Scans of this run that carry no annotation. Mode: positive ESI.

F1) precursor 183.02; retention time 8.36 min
productMz = [63.027,85.029,121.006]
rel = [0.35,0.13,1.00]

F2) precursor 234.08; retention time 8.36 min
productMz = [112.074,144.994,234.077]
rel = [0.17,0.82,1.00]

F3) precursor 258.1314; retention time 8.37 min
productMz = [155.068,171.063,258.132]
rel = [0.29,0.74,1.00]

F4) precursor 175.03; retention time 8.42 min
productMz = [85.066,98.985,104.107,115.096,129.022,129.105,130.123,156.066,157.017,175.027]
rel = [0.10,0.14,0.03,0.03,0.17,0.28,0.03,0.04,0.68,1.00]

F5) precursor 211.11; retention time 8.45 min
productMz = [58.067,90.092,108.043,124.037,152.032]
rel = [0.05,0.18,0.32,0.58,1.00]

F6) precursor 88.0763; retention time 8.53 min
productMz = [70.066,72.045,72.082,88.077]
rel = [0.29,0.04,0.21,1.00]

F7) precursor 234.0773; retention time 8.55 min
productMz = [112.074,144.993,234.077]
rel = [0.23,1.00,0.94]

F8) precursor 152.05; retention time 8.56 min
productMz = [58.066,59.074,123.881,134.061,152.048]
rel = [0.14,0.19,0.02,0.08,1.00]

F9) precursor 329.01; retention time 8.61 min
productMz = [98.985,104.993,174.993,176.990,247.005,252.998]
rel = [1.00,0.13,0.28,0.06,0.16,0.07]

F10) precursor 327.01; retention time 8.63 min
productMz = [98.985,174.993,196.966,251.001,287.793]
rel = [1.00,0.63,0.05,0.21,0.05]

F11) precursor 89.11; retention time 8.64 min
productMz = [70.066,72.045,72.082,73.066]
rel = [0.19,0.15,1.00,0.05]

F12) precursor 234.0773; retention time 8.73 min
productMz = [112.074,144.994,234.078]
rel = [0.28,1.00,0.83]

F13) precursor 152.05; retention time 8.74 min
productMz = [58.066,59.074,61.896,89.061,134.060,135.056,152.048]
rel = [0.19,0.20,0.02,0.03,0.03,0.04,1.00]

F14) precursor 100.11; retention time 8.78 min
productMz = [55.055,56.966,59.062,60.046,71.953,83.087,100.113]
rel = [0.41,0.38,0.86,0.05,0.23,1.00,0.25]

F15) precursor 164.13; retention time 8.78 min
productMz = [88.107,119.020,120.103,124.025,137.030,142.035,148.128,160.046,164.129]
rel = [0.15,0.35,0.07,0.06,0.11,1.00,0.13,0.21,0.71]

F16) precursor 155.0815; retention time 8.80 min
productMz = [95.061,131.962,137.072,149.973,155.082]
rel = [0.89,0.14,1.00,0.29,0.88]

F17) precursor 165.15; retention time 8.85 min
productMz = [88.107,101.009,119.020,124.025,137.030,142.036,143.037,148.128,160.046,165.154]
rel = [0.66,0.06,0.37,0.09,0.09,1.00,0.11,0.57,0.16,0.07]

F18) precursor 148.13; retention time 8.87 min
productMz = [65.040,88.107,121.029,148.127]
rel = [0.07,1.00,0.47,0.67]

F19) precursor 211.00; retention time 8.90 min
productMz = [90.092,118.972,147.003,211.002]
rel = [0.11,0.05,1.00,0.46]

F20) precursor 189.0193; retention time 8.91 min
productMz = [125.022,149.024,189.020]
rel = [0.42,0.32,1.00]

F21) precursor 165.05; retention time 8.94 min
productMz = [88.107,101.009,119.020,120.103,124.025,137.030,142.036,143.037,148.128,160.046]
rel = [0.52,0.06,0.37,0.08,0.07,0.10,1.00,0.09,0.49,0.17]

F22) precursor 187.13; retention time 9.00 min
productMz = [83.087,88.022,104.993,187.127]
rel = [0.13,0.88,0.25,1.00]

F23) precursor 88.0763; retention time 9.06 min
productMz = [70.066,72.045,72.082,88.077]
rel = [0.27,0.05,0.33,1.00]

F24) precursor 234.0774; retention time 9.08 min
productMz = [112.074,144.994,234.078]
rel = [0.26,1.00,0.85]

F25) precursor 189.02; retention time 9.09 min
productMz = [59.946,90.002,90.018,105.072,125.022,149.024,189.020]
rel = [0.03,0.03,0.03,0.03,0.47,0.47,1.00]

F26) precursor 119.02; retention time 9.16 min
productMz = [55.019,58.066,59.074,60.045,102.092,119.017]
rel = [1.00,0.11,0.10,0.04,0.07,0.13]

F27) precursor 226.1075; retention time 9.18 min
productMz = [60.046,90.056,226.108]
rel = [1.00,0.20,0.26]

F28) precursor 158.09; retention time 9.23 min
productMz = [57.933,57.936,70.066,75.946,95.011,98.963,98.976,112.088,116.973,116.986,127.841,131.996,134.959,134.997,140.071,148.962,152.970,158.093]
rel = [0.02,0.02,0.04,0.02,0.13,0.02,0.16,0.25,0.36,0.14,0.02,0.03,0.02,0.11,0.03,0.02,0.14,1.00]

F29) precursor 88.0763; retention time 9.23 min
productMz = [70.066,72.045,72.082,88.077]
rel = [0.29,0.05,0.30,1.00]

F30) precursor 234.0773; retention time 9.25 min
productMz = [112.074,144.994,234.078]
rel = [0.30,0.94,1.00]

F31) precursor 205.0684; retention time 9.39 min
productMz = [57.071,101.018,116.053,142.035,149.024,188.092,205.069]
rel = [0.10,0.35,0.14,0.21,1.00,0.07,0.94]

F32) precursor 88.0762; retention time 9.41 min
productMz = [70.066,72.045,72.082,88.077]
rel = [0.30,0.05,0.30,1.00]

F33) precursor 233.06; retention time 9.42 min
productMz = [112.074,144.993,233.064]
rel = [0.25,1.00,0.61]

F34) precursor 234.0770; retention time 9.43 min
productMz = [112.074,144.994,234.078]
rel = [0.25,1.00,0.94]

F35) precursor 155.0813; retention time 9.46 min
productMz = [95.061,137.071,155.082]
rel = [0.47,1.00,0.54]

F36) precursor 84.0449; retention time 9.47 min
productMz = [53.003,55.055,56.051,84.045]
rel = [0.02,0.06,0.46,1.00]

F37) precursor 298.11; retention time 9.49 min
productMz = [136.062,155.054,167.054,187.001,239.087]
rel = [1.00,0.06,0.10,0.12,0.09]

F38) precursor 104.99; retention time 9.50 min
productMz = [58.066,60.082,70.066,88.077]
rel = [0.18,1.00,0.51,0.67]

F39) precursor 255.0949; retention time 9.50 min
productMz = [53.894,54.972,57.038,98.985,119.088,123.056,172.032,174.015,194.043,205.176,212.832,255.096]
rel = [0.03,0.03,0.03,0.05,0.03,0.17,0.04,0.15,0.23,0.04,0.04,1.00]

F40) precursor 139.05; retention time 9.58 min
productMz = [56.966,93.045,95.061,98.976,116.987,121.040,122.044,134.997,139.051]
rel = [0.05,0.05,0.05,0.46,0.55,1.00,0.05,0.40,0.55]

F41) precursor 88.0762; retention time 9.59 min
productMz = [70.066,72.045,72.082,88.077]
rel = [0.32,0.04,0.28,1.00]

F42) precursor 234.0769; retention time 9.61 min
productMz = [112.074,144.993,234.078]
rel = [0.27,0.96,1.00]

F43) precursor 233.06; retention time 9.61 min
productMz = [112.074,144.993,233.064]
rel = [0.15,0.66,1.00]

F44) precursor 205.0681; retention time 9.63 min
productMz = [57.071,116.054,142.035,149.024,205.069]
rel = [0.11,0.11,0.18,1.00,0.99]

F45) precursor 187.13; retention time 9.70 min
productMz = [83.087,88.022,104.993,187.127]
rel = [0.16,1.00,0.16,0.94]

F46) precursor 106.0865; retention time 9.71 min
productMz = [60.046,70.066,88.077,106.087]
rel = [0.13,0.79,1.00,0.89]

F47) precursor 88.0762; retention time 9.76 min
productMz = [70.066,72.045,72.082,88.077]
rel = [0.30,0.04,0.28,1.00]

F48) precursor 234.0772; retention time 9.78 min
productMz = [112.074,144.994,234.078]
rel = [0.27,1.00,0.92]

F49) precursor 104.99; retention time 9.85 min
productMz = [58.066,60.082,70.066,88.077]
rel = [0.14,0.72,0.67,1.00]

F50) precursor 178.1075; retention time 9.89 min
productMz = [88.022,114.092,132.102,149.024,178.108]
rel = [0.21,0.09,0.74,0.07,1.00]

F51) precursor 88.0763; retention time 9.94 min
productMz = [70.066,72.045,72.082,88.077]
rel = [0.34,0.04,0.34,1.00]

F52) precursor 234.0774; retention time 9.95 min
productMz = [112.074,144.994,234.078]
rel = [0.27,1.00,0.88]

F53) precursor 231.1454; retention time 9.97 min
productMz = [70.066,100.077,115.087,132.103,157.098,158.082,175.109,214.119,231.146]
rel = [0.12,1.00,0.14,0.07,0.14,0.19,0.07,0.04,0.89]

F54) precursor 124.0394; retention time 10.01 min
productMz = [80.050,96.045,101.009,111.021,119.020,120.020,124.040]
rel = [0.03,0.02,0.06,0.10,0.48,0.02,1.00]

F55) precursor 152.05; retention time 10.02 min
productMz = [58.066,59.074,79.022,152.048]
rel = [0.15,0.18,0.03,1.00]

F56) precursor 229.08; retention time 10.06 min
productMz = [83.087,88.076,100.077,147.066,211.072,229.083]
rel = [0.02,0.02,0.03,0.02,0.37,1.00]

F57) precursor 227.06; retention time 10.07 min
productMz = [57.016,60.046,90.056,114.850,114.962,152.032]
rel = [0.05,1.00,0.10,0.07,0.40,0.08]

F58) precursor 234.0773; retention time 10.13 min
productMz = [112.074,144.994,234.078]
rel = [0.31,1.00,0.83]

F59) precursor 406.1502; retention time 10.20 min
productMz = [293.083,321.077,325.108,335.092,339.087,353.104,371.114,372.116]
rel = [0.10,0.24,0.09,0.08,0.09,0.23,1.00,0.09]

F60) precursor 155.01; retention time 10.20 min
productMz = [57.035,98.985,155.011]
rel = [0.12,1.00,0.19]

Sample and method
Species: Nocardioides_sp
Acquired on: Q Exactive
Preparation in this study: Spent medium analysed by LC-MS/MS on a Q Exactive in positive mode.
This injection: method: Q Exactive, positive mode, LC-MS/MS; material: spent medium; strain: URHA0020; treatment: bacterial isolate incubation in plant exudates
Data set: Avena isolates exudates uptake
Accession: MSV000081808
